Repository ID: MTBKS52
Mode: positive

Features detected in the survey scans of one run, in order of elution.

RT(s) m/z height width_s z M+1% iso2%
5 158.003 1.3e1 5 - - -
5 107.951 7.8e0 8 - - -
7 117.936 1.6e1 9 - - -
8 241.889 1.0e1 4 - - -
8 155.003 8.1e0 4 - - -
11 186.961 3.1e1 7 - - -
11 159.963 1.0e1 5 - - -
11 140.945 2.0e0 3 - - -
11 140.968 7.1e0 6 - - -
12 156.966 8.1e0 4 - - -
12 262.853 4.1e0 3 - - -
12 101.968 5.1e0 3 - - -
13 186.956 2.3e1 3 - - -
13 303.887 7.1e0 3 - - -
14 263.870 4.1e0 5 - - -
14 241.891 1.3e1 3 - - -
14 114.974 9.1e0 5 - - -
15 112.960 1.5e1 9 - - -
15 128.033 5.1e0 4 - - -
17 158.001 8.1e0 6 - - -
17 153.952 3.0e0 3 - - -
17 129.963 3.0e0 6 - - -
18 186.960 2.6e1 6 - - -
18 130.009 5.1e0 3 - - -
18 201.009 5.1e0 7 - - -
18 256.898 4.1e0 3 - - -
18 146.941 4.1e0 6 - - -
19 139.030 4.6e0 5 - - -
19 138.969 3.0e0 4 - - -
20 102.093 9.1e0 10 - - -
20 102.018 6.1e0 6 - - -
20 143.963 2.7e1 12 - - -
20 114.968 1.2e1 4 - - -
20 102.089 6.1e0 3 - - -
21 159.965 1.1e1 9 - - -
22 186.960 3.1e1 5 - - -
22 107.953 5.1e0 4 - - -
22 256.897 4.1e0 5 - - -
23 117.938 1.5e1 6 - - -
24 139.963 1.4e1 5 - - -
25 135.950 1.6e1 4 - - -
27 154.968 5.1e0 6 - - -
28 186.962 2.6e1 5 - - -
29 128.954 3.5e1 10 - - -
29 262.865 8.1e0 5 - - -
29 153.963 4.1e0 2 - - -
30 236.947 5.1e0 5 - - -
30 131.974 4.4e0 5 - - -
31 158.004 1.3e1 3 - - -
32 143.959 2.3e1 8 - - -
32 107.953 9.1e0 10 - - -
32 149.942 4.1e0 4 - - -
33 145.928 2.1e1 4 - - -
33 118.945 9.1e0 9 - - -
33 102.017 7.1e0 4 - - -
33 139.024 4.1e0 5 - - -
34 142.963 1.6e1 8 - - -
34 453.787 4.1e0 4 - - -
35 100.510 3.0e0 2 - - -
36 186.959 3.2e1 5 - - -
36 111.973 5.1e0 3 - - -
36 130.009 4.1e0 4 - - -
36 155.011 4.1e0 5 - - -
38 128.035 3.0e0 4 - - -
39 139.018 5.1e0 3 - - -
39 186.960 2.5e1 5 - - -
41 146.170 3.3e1 3 - - -
41 112.109 9.1e0 2 - - -
42 153.034 2.3e1 4 - - -
42 133.000 2.3e1 4 - - -
43 556.865 3.1e1 3 - - -
43 152.039 2.8e1 3 - - -
43 130.021 2.5e1 3 - - -
43 301.903 2.4e1 4 - - -
43 327.896 2.4e1 3 - - -
43 224.910 2.0e1 3 - - -
43 298.949 1.9e1 4 - - -
43 110.266 1.9e1 2 - - -
43 674.826 1.9e1 4 - - -
43 330.852 1.8e1 3 - - -
43 116.989 1.6e1 4 - - -
43 131.039 8.1e0 3 - - -
43 450.904 2.7e1 4 - - -
43 496.908 2.5e1 3 - - -
43 754.867 1.6e1 3 - - -
44 263.942 3.5e1 3 - - -
44 386.930 2.8e1 4 - - -
44 158.967 1.5e1 3 - - -
44 105.968 1.4e1 3 - - -
44 101.036 1.1e1 4 - - -
44 149.956 2.9e1 4 - - -
44 113.965 1.9e1 3 - - -
46 1100.507 3.3e1 4 - - -
47 1033.532 3.3e1 2 - - -
47 1422.329 3.2e1 3 - - -
49 173.020 3.4e1 2 - - -
51 131.057 3.2e1 5 - - -
52 127.039 3.1e1 2 - - -
53 203.055 2.9e1 3 - - -
53 145.050 1.2e1 4 - - -
